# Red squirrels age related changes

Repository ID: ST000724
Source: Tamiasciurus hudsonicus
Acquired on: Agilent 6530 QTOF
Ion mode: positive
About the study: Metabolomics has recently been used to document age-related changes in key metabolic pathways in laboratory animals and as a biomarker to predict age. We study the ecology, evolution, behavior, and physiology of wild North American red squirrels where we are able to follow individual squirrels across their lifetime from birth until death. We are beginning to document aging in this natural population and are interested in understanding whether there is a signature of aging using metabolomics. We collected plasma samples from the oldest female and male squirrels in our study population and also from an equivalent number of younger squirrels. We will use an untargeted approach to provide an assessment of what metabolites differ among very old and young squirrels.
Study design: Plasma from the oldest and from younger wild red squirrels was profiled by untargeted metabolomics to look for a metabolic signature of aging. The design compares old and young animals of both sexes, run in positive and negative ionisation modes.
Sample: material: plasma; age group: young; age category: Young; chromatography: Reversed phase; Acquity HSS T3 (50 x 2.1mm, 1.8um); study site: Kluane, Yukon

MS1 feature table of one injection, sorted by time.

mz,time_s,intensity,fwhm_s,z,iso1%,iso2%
977.784,1154,3.7e3,9,-,-,-
777.953,1155,1.6e4,10,-,-,-
974.500,1155,1.3e4,11,-,-,-
976.496,1155,9.3e3,11,1,51,-
976.639,1155,8.9e3,11,-,-,-
978.780,1155,7.9e3,12,1,45,-
699.960,1155,6.0e3,10,-,-,-
877.448,1155,4.9e3,2,-,-,-
852.683,1155,4.3e3,3,-,-,-
700.155,1155,3.9e3,10,-,-,-
994.508,1155,3.8e3,10,-,-,-
981.638,1155,3.5e3,2,-,-,-
876.087,1155,3.2e3,4,-,-,-
856.799,1155,3.0e3,10,-,-,-
856.931,1155,2.9e3,12,-,-,-
850.682,1155,1.6e4,9,-,-,-
875.448,1155,1.1e4,11,-,-,-
974.643,1155,1.1e4,10,-,-,-
978.921,1155,8.2e3,12,-,-,-
974.781,1155,7.5e3,6,-,-,-
976.925,1155,6.5e3,11,-,-,-
977.069,1155,5.6e3,10,-,-,-
979.355,1155,5.0e3,7,-,-,-
994.369,1155,3.9e3,13,-,-,-
994.225,1155,3.8e3,5,-,-,-
980.796,1155,3.8e3,5,-,-,-
985.637,1155,3.7e3,3,-,-,-
974.359,1156,1.5e4,11,1,21,48
976.781,1156,8.5e3,11,-,-,-
337.234,1156,7.7e3,11,-,-,-
680.153,1156,5.0e3,9,-,-,-
700.060,1156,4.6e3,9,-,-,-
854.799,1156,4.5e3,6,2,54,-
856.555,1156,4.1e3,5,-,-,-
852.806,1156,4.0e3,10,-,-,-
699.763,1156,4.0e3,12,2,66,-
855.063,1156,3.5e3,8,-,-,-
945.616,1156,3.4e3,8,-,-,-
985.209,1156,3.2e3,6,-,-,-
858.437,1156,3.1e3,4,-,-,-
